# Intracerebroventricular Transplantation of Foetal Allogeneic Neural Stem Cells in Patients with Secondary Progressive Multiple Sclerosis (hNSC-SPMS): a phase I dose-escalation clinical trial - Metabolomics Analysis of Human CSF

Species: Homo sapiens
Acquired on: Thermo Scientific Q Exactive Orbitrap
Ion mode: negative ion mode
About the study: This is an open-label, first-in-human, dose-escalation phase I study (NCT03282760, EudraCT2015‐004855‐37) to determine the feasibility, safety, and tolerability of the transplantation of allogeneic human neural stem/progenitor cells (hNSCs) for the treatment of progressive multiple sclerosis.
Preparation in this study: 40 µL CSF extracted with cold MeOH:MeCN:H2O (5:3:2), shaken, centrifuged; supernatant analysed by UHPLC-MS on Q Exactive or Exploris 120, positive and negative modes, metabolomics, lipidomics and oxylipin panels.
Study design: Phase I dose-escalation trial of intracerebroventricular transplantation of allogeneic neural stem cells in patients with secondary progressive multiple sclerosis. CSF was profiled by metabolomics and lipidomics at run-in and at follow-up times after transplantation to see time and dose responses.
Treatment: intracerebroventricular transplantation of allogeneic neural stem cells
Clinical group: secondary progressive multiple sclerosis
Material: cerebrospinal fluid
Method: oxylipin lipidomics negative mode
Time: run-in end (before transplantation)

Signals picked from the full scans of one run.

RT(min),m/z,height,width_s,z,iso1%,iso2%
4.10,315.1810,5.6e4,2,-,-,-
4.10,277.1808,5.2e4,2,-,-,-
4.10,393.2260,2.3e4,2,-,-,-
4.11,215.1647,9.2e4,5,1,13,-
4.11,425.0534,8.7e4,4,1,27,51
4.11,569.1712,8.0e4,2,1,23,-
4.11,209.0122,4.2e4,2,-,-,-
4.11,303.9886,2.5e4,20,-,-,-
4.11,551.1475,2.3e4,20,-,-,-
4.11,239.1647,1.9e4,4,-,-,-
4.12,301.0231,2.4e5,4,-,-,-
4.12,431.0326,1.8e5,4,1,31,25
4.12,419.0508,1.1e5,2,1,25,19
4.12,255.1601,1.1e5,3,1,16,-
4.12,315.0216,6.5e4,3,-,-,-
4.12,247.1701,5.9e4,2,-,-,-
4.12,422.3276,5.7e4,2,1,24,-
4.12,323.1474,3.0e4,2,-,-,-
4.12,302.0228,2.7e4,4,-,-,-
4.12,249.1532,2.4e4,2,-,-,-
4.12,267.1968,1.9e4,6,-,-,-
4.12,285.2072,1.3e5,3,1,17,-
4.12,747.3756,1.0e5,3,1,43,12
4.12,307.1893,2.4e4,2,-,-,-
4.13,525.0413,3.5e4,2,1,47,-
4.13,329.0734,3.1e4,5,-,-,-
4.13,270.2153,2.6e4,19,-,-,-
4.13,142.0498,2.5e4,10,-,-,-
4.13,434.9907,1.9e4,3,-,-,-
4.14,391.2855,5.7e4,2,1,30,-
4.14,229.1804,3.5e4,4,-,-,-
4.14,289.9368,3.3e4,19,-,-,-
4.15,393.1509,7.1e4,2,-,-,-
4.15,412.3072,5.1e4,2,1,26,-
4.15,315.1345,3.5e4,2,-,-,-
4.15,387.1338,2.7e4,2,-,-,-
4.16,429.3009,2.5e5,2,1,29,-
4.16,277.1444,8.9e4,2,1,20,-
4.16,475.3065,6.0e4,2,1,38,-
4.16,497.2887,4.6e4,2,1,31,-
4.16,311.0629,4.1e4,5,-,-,-
4.16,300.2181,3.6e4,4,-,-,-
4.17,383.2227,2.0e4,2,-,-,-
4.18,387.2390,6.5e4,2,1,20,-
4.18,274.9719,3.9e4,2,-,-,-
4.18,306.9609,2.9e4,2,-,-,-
4.18,530.0496,2.6e4,2,-,-,-
4.18,332.2443,2.1e4,2,-,-,-
4.18,436.9587,2.0e4,2,-,-,-
4.18,467.0536,2.0e4,2,-,-,-
4.18,503.0308,2.5e5,2,1,41,62
4.18,513.0592,2.4e5,2,1,41,23
4.18,304.9644,1.8e5,2,-,-,-
4.18,423.0094,1.8e5,2,1,26,17
4.18,232.9244,8.5e4,2,-,-,-
4.18,495.0489,6.9e4,2,1,40,21
4.18,557.0854,5.5e4,2,1,32,-
4.18,350.9698,5.3e4,2,-,-,-
4.18,512.9786,5.1e4,2,-,-,-
4.18,627.0368,4.8e4,2,1,61,33
4.18,347.0113,4.0e4,2,-,-,-
4.18,305.9634,3.4e4,2,-,-,-
4.18,434.9624,3.3e4,2,-,-,-
4.18,507.0275,3.0e4,2,-,-,-
4.18,284.9743,2.6e4,2,-,-,-
4.18,380.9964,2.3e4,2,-,-,-
4.19,313.1815,4.1e4,2,-,-,-
4.19,249.9781,3.0e4,19,-,-,-
4.19,385.3074,2.2e4,2,-,-,-
4.20,271.2280,1.3e5,9,1,20,-
4.21,375.1459,3.4e4,2,-,-,-
4.21,199.1697,2.2e4,3,-,-,-
4.21,795.3755,2.1e4,3,1,61,-
4.22,479.1080,2.1e4,2,-,-,-
4.22,292.9951,2.0e4,3,-,-,-
4.23,301.0231,2.2e5,3,-,-,-
4.23,425.0534,1.2e5,3,1,33,49
4.23,223.3743,5.7e4,2,-,-,-
4.23,302.0223,2.7e4,4,-,-,-
4.23,499.0718,1.1e5,2,1,36,63
4.23,222.6801,7.6e4,2,-,-,-
4.23,233.0279,3.6e4,2,-,-,-
4.23,269.0341,2.4e4,4,-,-,-
4.24,283.0858,7.3e4,3,-,-,-
4.24,291.0160,6.7e4,2,-,-,-
4.24,349.0553,6.2e4,2,-,-,-
4.24,226.9866,4.7e4,3,-,-,-
4.24,351.0517,2.9e4,2,-,-,-
4.24,367.0138,2.3e4,3,-,-,-
4.24,373.2127,2.9e4,2,-,-,-
4.25,383.2415,1.6e5,2,1,23,-
4.25,451.2292,2.7e4,3,-,-,-
4.25,351.2308,2.2e4,2,-,-,-
4.26,323.1065,1.2e5,3,-,-,-
4.26,243.1965,4.6e4,3,-,-,-
4.26,365.0732,4.2e4,2,-,-,-
4.26,377.1617,3.9e4,3,-,-,-
4.26,265.5976,3.0e4,2,-,-,-
4.26,350.1252,2.5e4,2,-,-,-
4.26,553.2851,2.1e4,2,-,-,-
4.26,256.1919,2.0e4,2,-,-,-
4.26,559.3851,7.1e4,4,1,33,-
4.26,401.1228,4.6e4,3,-,-,-
4.26,325.1036,4.2e4,3,-,-,-
4.26,416.3742,3.3e4,2,-,-,-
4.27,313.2383,6.3e4,4,-,-,-
4.27,585.3434,5.2e4,2,-,-,-
4.27,284.9741,4.6e4,4,-,-,-
4.27,385.2595,2.2e4,2,-,-,-
4.28,445.0846,2.0e5,7,1,38,23
4.28,509.1002,7.2e4,2,1,31,-
4.28,463.0953,6.1e4,2,1,41,29
4.28,355.1115,5.5e4,6,-,-,-
4.28,183.0106,3.3e4,7,-,-,-
4.28,389.2547,2.4e4,2,-,-,-
4.28,553.1270,2.2e4,2,-,-,-
4.28,375.0246,8.3e4,5,1,32,22
4.29,409.0218,4.7e4,2,1,34,52
4.29,441.0325,3.1e4,2,-,-,-
4.30,419.0507,2.7e5,2,1,26,17
4.30,527.0204,2.3e5,2,1,48,26
4.30,357.0138,1.0e5,4,-,-,-
4.30,436.9701,7.1e4,2,1,29,20
4.30,573.0260,5.0e4,2,1,48,35
4.30,377.0384,3.6e4,2,-,-,-
4.30,391.2702,2.7e4,2,-,-,-
4.30,562.9973,2.5e4,2,-,-,-
4.30,595.0081,2.0e4,2,-,-,-
4.30,167.0192,1.7e5,4,-,-,-
4.30,223.3754,5.1e4,2,-,-,-
4.30,171.1380,3.2e4,3,-,-,-
4.30,195.0142,2.4e4,3,-,-,-
4.30,359.0108,1.9e4,4,-,-,-
4.31,282.9948,7.0e4,4,-,-,-
4.31,299.2229,5.5e4,3,-,-,-
4.31,485.0200,3.1e4,2,-,-,-
4.32,299.1488,1.9e5,6,1,18,-
4.32,321.1744,4.1e4,3,-,-,-
4.32,307.0470,3.7e4,2,-,-,-
4.32,222.6837,3.1e4,2,-,-,-
4.32,295.2281,2.2e4,7,-,-,-
4.32,397.0781,2.1e4,6,-,-,-
4.32,479.0174,1.9e4,2,-,-,-
4.32,365.1403,2.5e5,6,1,20,6
4.32,433.1282,2.9e4,6,-,-,-
4.33,472.3392,2.3e4,3,-,-,-
4.34,300.0254,2.2e5,7,1,7,-
4.34,301.0231,1.3e5,7,-,-,-
4.34,291.1604,3.8e4,4,-,-,-
4.34,525.0410,2.7e4,2,-,-,-
4.34,292.9951,2.5e4,3,-,-,-
4.34,349.0552,2.9e5,2,1,21,52
4.34,415.3177,2.7e5,2,1,26,-
4.34,317.0715,1.1e5,2,-,-,-
4.34,313.6547,8.8e4,2,-,-,-
4.34,312.4992,7.1e4,2,-,-,-
4.34,269.0340,5.7e4,2,-,-,-
4.34,627.1643,5.5e4,2,1,62,-
4.34,381.0533,4.6e4,3,1,28,-
4.34,242.0376,4.2e4,3,-,-,-
4.34,243.0354,3.4e4,7,-,-,-
4.34,403.1105,2.8e4,2,-,-,-
4.34,416.0019,2.4e4,3,-,-,-
4.34,405.2881,2.3e4,2,-,-,-
4.34,363.0777,1.9e4,4,-,-,-
4.35,459.0070,5.4e4,2,-,-,-
4.35,318.9798,3.1e4,2,-,-,-
4.35,133.0493,2.3e4,15,-,-,-
4.35,428.3011,2.3e4,3,-,-,-
4.35,147.0652,2.0e4,15,-,-,-
4.35,463.0591,1.0e5,3,1,40,21
4.35,517.0460,4.2e4,3,1,53,57
4.35,277.1839,2.2e4,3,-,-,-
4.35,280.1666,2.1e4,5,-,-,-
4.35,456.3445,2.0e4,2,-,-,-
4.35,302.0229,1.9e4,5,-,-,-
4.36,409.2726,9.6e4,2,1,24,34
4.36,299.2588,4.2e4,5,-,-,-
4.37,521.0824,1.3e5,3,-,-,-
4.37,585.0987,4.0e4,2,-,-,-
4.37,575.0702,3.2e4,2,-,-,-
4.37,586.0995,2.5e4,2,-,-,-
4.37,365.1637,2.2e4,2,-,-,-
4.37,567.0883,2.3e4,21,-,-,-
4.38,407.2568,9.5e4,2,-,-,-
4.38,435.2958,5.1e4,3,-,-,-
4.39,224.0314,2.2e5,9,-,-,-
4.39,435.0817,1.4e5,2,-,-,-
4.39,165.8160,9.9e4,2,-,-,-
4.40,455.0719,9.2e4,2,-,-,-
4.40,487.0215,6.0e4,4,-,-,-
4.40,136.0466,5.2e4,3,-,-,-
4.40,270.2074,4.4e4,2,-,-,-
4.40,147.0292,2.7e5,3,-,-,-
4.40,153.0019,2.6e5,2,-,-,-
4.40,240.0635,1.5e5,5,-,-,-
4.40,360.9723,1.4e5,2,-,-,-
4.40,179.0189,1.3e5,2,-,-,-
4.40,284.9741,1.2e5,2,-,-,-
4.40,136.9719,1.2e5,2,-,-,-
4.40,164.5878,1.1e5,2,-,-,-
4.40,152.9669,1.0e5,2,-,-,-
4.40,632.0356,9.9e4,4,1,43,-
4.40,139.0058,9.1e4,6,-,-,-
4.40,323.1684,7.3e4,8,-,-,-
4.40,358.0139,6.3e4,3,-,-,-
4.40,166.7746,6.1e4,2,-,-,-
4.40,151.9872,5.7e4,3,-,-,-
4.40,148.0002,3.1e4,3,-,-,-
4.41,133.9846,2.8e5,3,-,-,-
4.41,358.9930,1.8e5,2,-,-,-
4.41,168.0186,1.6e5,3,-,-,-
4.41,427.0676,1.1e5,4,-,-,-
4.41,193.0351,1.1e5,3,-,-,-
4.41,132.9758,9.9e4,2,-,-,-
4.41,477.1285,9.2e4,4,-,-,-
4.41,317.0367,7.1e4,3,-,-,-
4.41,212.0451,6.9e4,3,-,-,-
4.41,195.0143,5.5e4,3,-,-,-
4.41,378.2762,4.9e4,25,-,-,-
4.41,357.0137,1.5e5,7,-,-,-
4.41,233.0277,1.1e5,3,-,-,-
4.41,213.0249,5.4e4,3,-,-,-
4.42,279.1634,2.7e5,2,-,-,-
4.42,136.0502,7.0e4,1,-,-,-
4.42,127.0386,4.7e4,2,-,-,-
4.42,148.0507,4.3e4,3,-,-,-
4.42,221.1541,2.4e5,2,-,-,-
4.42,446.0848,5.3e4,3,-,-,-
4.42,729.3646,4.1e4,2,-,-,-
4.43,241.1804,5.6e4,3,-,-,-
4.43,532.0193,5.0e4,4,-,-,-
4.43,149.0708,4.6e4,5,-,-,-
4.43,143.0702,4.5e4,24,-,-,-
4.43,178.0976,4.2e4,3,-,-,-
4.43,311.2590,3.4e4,2,-,-,-
4.43,181.0972,3.0e4,6,-,-,-
4.43,327.2539,2.9e5,2,1,24,-
4.43,250.1446,1.2e5,2,-,-,-
4.43,377.1613,9.0e4,3,-,-,-
4.43,349.2358,6.7e4,2,-,-,-
4.43,465.1100,5.9e4,3,-,-,-
4.43,225.0313,4.8e4,6,-,-,-
4.43,173.0809,4.1e4,11,-,-,-
4.43,144.0653,3.3e4,2,-,-,-
4.43,139.0500,2.8e4,2,-,-,-
4.43,105.0444,2.2e4,2,-,-,-
4.44,411.1576,3.5e4,2,-,-,-
4.44,160.8917,3.5e4,3,-,-,-
4.44,127.0863,3.2e4,3,-,-,-
4.44,169.0969,2.6e4,2,-,-,-
4.45,583.4324,8.6e4,5,-,-,-
4.45,377.0392,4.0e4,6,-,-,-
4.45,499.0898,3.6e4,2,-,-,-
4.45,414.3219,2.9e4,2,-,-,-
4.45,161.8928,2.4e4,2,-,-,-
4.45,164.8208,2.7e5,2,-,-,-
4.45,645.0656,1.8e5,3,1,46,32
4.45,635.0366,1.0e5,2,1,55,59
4.45,377.0206,4.6e4,1,-,-,-
4.45,409.2725,3.8e4,2,-,-,-
4.46,204.9398,2.4e4,2,-,-,-
4.46,199.1332,5.1e4,3,-,-,-
4.46,255.1964,4.2e4,23,-,-,-
4.46,145.0858,3.0e4,23,-,-,-
4.46,185.0421,2.7e4,7,-,-,-
4.47,180.9722,1.6e5,3,-,-,-
4.47,492.9978,9.4e4,3,-,-,-
4.47,507.1032,6.5e4,2,-,-,-
4.47,389.2942,5.3e4,2,-,-,-
4.47,525.0380,5.3e4,1,-,-,-
4.47,405.0882,4.9e4,2,-,-,-
4.47,535.1337,4.5e4,2,-,-,-
4.47,127.0373,3.2e4,14,-,-,-
4.47,223.3751,3.1e4,3,-,-,-
4.47,232.9243,2.8e5,2,-,-,-
4.47,453.0374,2.7e5,2,-,-,-
4.47,465.0922,2.3e5,2,1,25,-
4.47,301.0057,1.8e5,3,-,-,-
4.47,491.9982,1.6e5,3,-,-,-
4.47,507.1389,1.4e5,3,1,25,-
4.47,306.9611,1.3e5,2,-,-,-
4.47,761.1502,1.2e5,2,1,76,89
4.47,302.9851,1.1e5,3,-,-,-
4.47,244.9971,7.7e4,2,-,-,-
4.47,417.0707,7.6e4,3,-,-,-
4.47,287.0442,7.5e4,2,-,-,-
4.47,302.0228,6.1e4,3,-,-,-
4.47,473.0292,6.0e4,3,-,-,-
4.47,282.9851,5.7e4,3,-,-,-
4.47,530.0035,5.2e4,4,-,-,-
4.47,489.1094,5.1e4,3,-,-,-
4.47,128.9583,5.0e4,4,-,-,-
4.47,266.9630,4.6e4,3,-,-,-
4.47,505.1252,4.1e4,2,-,-,-
4.47,215.0043,3.6e4,3,-,-,-
4.48,490.9995,2.5e5,3,-,-,-
4.48,347.0113,2.4e5,2,-,-,-
4.48,503.0686,2.0e5,3,1,27,-
4.48,350.9704,2.0e5,2,-,-,-
4.48,208.9752,2.0e5,3,-,-,-
4.48,539.0939,1.8e5,2,1,38,32
4.48,226.9863,1.8e5,3,-,-,-
4.48,452.0721,1.7e5,3,1,27,-
4.48,477.0931,1.7e5,3,1,36,-
4.48,689.1101,1.5e5,2,1,61,44
4.48,465.0549,1.5e5,2,1,35,37
4.48,274.9715,1.5e5,2,-,-,-
4.48,305.9636,1.2e5,2,-,-,-
4.48,491.0900,1.1e5,2,-,-,-
4.48,363.0419,1.1e5,2,-,-,-
4.48,527.0200,1.0e5,2,-,-,-
4.48,717.1052,8.5e4,2,1,45,-
4.48,641.1073,7.1e4,3,-,-,-
4.48,667.0477,6.7e4,2,1,49,51
4.48,102.9554,5.4e4,4,-,-,-
4.48,474.0938,4.1e4,2,-,-,-
4.48,102.7793,3.8e4,2,-,-,-
4.48,558.9896,3.4e4,3,-,-,-
4.48,114.9327,3.3e4,18,-,-,-
4.48,104.9524,2.6e4,6,-,-,-
4.48,164.9264,2.4e4,23,-,-,-
4.48,132.9221,2.1e4,5,-,-,-
4.48,169.0863,2.1e4,6,-,-,-
4.48,434.1442,1.4e5,2,-,-,-
4.48,483.0593,9.1e4,3,-,-,-
4.48,505.0512,8.0e4,4,-,-,-
4.48,487.0536,7.5e4,3,-,-,-
4.48,433.0124,7.5e4,3,-,-,-
4.48,469.0436,6.7e4,2,-,-,-
4.48,569.0667,5.8e4,4,-,-,-
4.48,525.0544,5.8e4,3,-,-,-
4.48,491.1074,5.4e4,3,-,-,-
4.48,519.1398,4.9e4,3,-,-,-
4.48,146.9819,4.8e4,22,-,-,-
4.48,493.9981,4.2e4,3,-,-,-
4.48,209.9750,3.1e4,2,-,-,-
4.48,142.9950,2.9e4,2,-,-,-
4.48,310.6006,2.9e4,3,-,-,-
4.48,133.0493,2.7e4,8,-,-,-
4.48,270.2155,2.3e4,10,-,-,-
4.49,488.1077,1.0e5,3,-,-,-
4.49,431.1237,6.7e4,4,-,-,-
4.49,443.0122,5.2e4,3,-,-,-
4.49,501.0511,4.9e4,4,-,-,-
4.49,485.0542,4.4e4,3,-,-,-
4.49,731.1771,4.1e4,19,-,-,-
4.49,669.2468,3.6e4,2,-,-,-
4.49,421.0310,3.4e4,3,-,-,-
4.49,134.0348,2.8e4,19,-,-,-
4.49,201.0374,2.6e4,22,-,-,-
4.50,369.1270,1.1e5,8,1,22,-
4.50,523.0613,1.1e5,3,1,50,-
4.50,347.1504,8.1e4,3,-,-,-
4.50,311.7407,4.3e4,4,-,-,-
4.50,227.1649,3.3e4,19,-,-,-
4.51,593.1222,8.2e4,20,-,-,-
4.51,183.0108,5.8e4,8,-,-,-
4.51,423.1810,4.2e4,6,-,-,-
4.51,243.1599,2.6e4,14,-,-,-
4.51,447.1437,7.6e4,8,-,-,-
4.51,313.2383,6.7e4,2,-,-,-
4.51,416.3371,3.8e4,2,-,-,-
4.51,249.9780,2.4e4,18,-,-,-
4.52,380.1592,1.2e5,7,-,-,-
4.52,451.0228,7.2e4,2,1,26,-
4.52,409.2725,5.1e4,2,-,-,-
4.52,729.4796,3.1e4,2,-,-,-
4.52,275.1687,2.0e4,3,-,-,-
4.52,732.1767,2.0e4,6,-,-,-
4.52,381.1514,2.7e4,6,-,-,-
4.52,595.1214,2.2e4,18,-,-,-
4.52,617.3580,1.9e4,2,-,-,-
4.53,447.0641,2.3e5,6,1,30,-
4.53,409.0215,9.0e4,3,1,21,47
4.53,423.0438,4.4e4,2,-,-,-
4.53,573.3310,3.8e4,2,-,-,-
4.53,159.9779,3.4e4,23,-,-,-
4.53,241.1806,3.3e4,19,-,-,-
4.53,411.1576,2.8e4,19,-,-,-
4.53,313.0429,2.6e4,4,-,-,-
4.53,333.1378,2.3e4,2,-,-,-
4.53,414.3221,3.7e4,2,-,-,-
4.53,256.2362,2.2e4,19,-,-,-
4.54,485.2788,1.3e5,2,1,28,-
4.54,529.3051,6.3e4,2,-,-,-
4.54,465.2142,4.3e4,3,-,-,-
4.54,327.0939,2.3e4,2,-,-,-
4.54,163.0867,2.3e4,19,-,-,-
4.54,132.0555,1.9e4,19,-,-,-
4.55,441.2526,2.2e5,3,1,23,-
4.55,345.1319,5.6e4,2,-,-,-
4.55,489.2138,4.9e4,2,-,-,-
4.55,411.0936,4.1e4,6,-,-,-
4.55,199.1333,3.7e4,19,-,-,-
4.55,105.0444,2.2e4,19,-,-,-
4.55,509.2398,1.9e4,2,-,-,-
4.55,112.0390,2.4e4,19,-,-,-
4.56,341.2697,4.7e4,3,1,27,-
4.56,182.0814,2.5e4,19,-,-,-
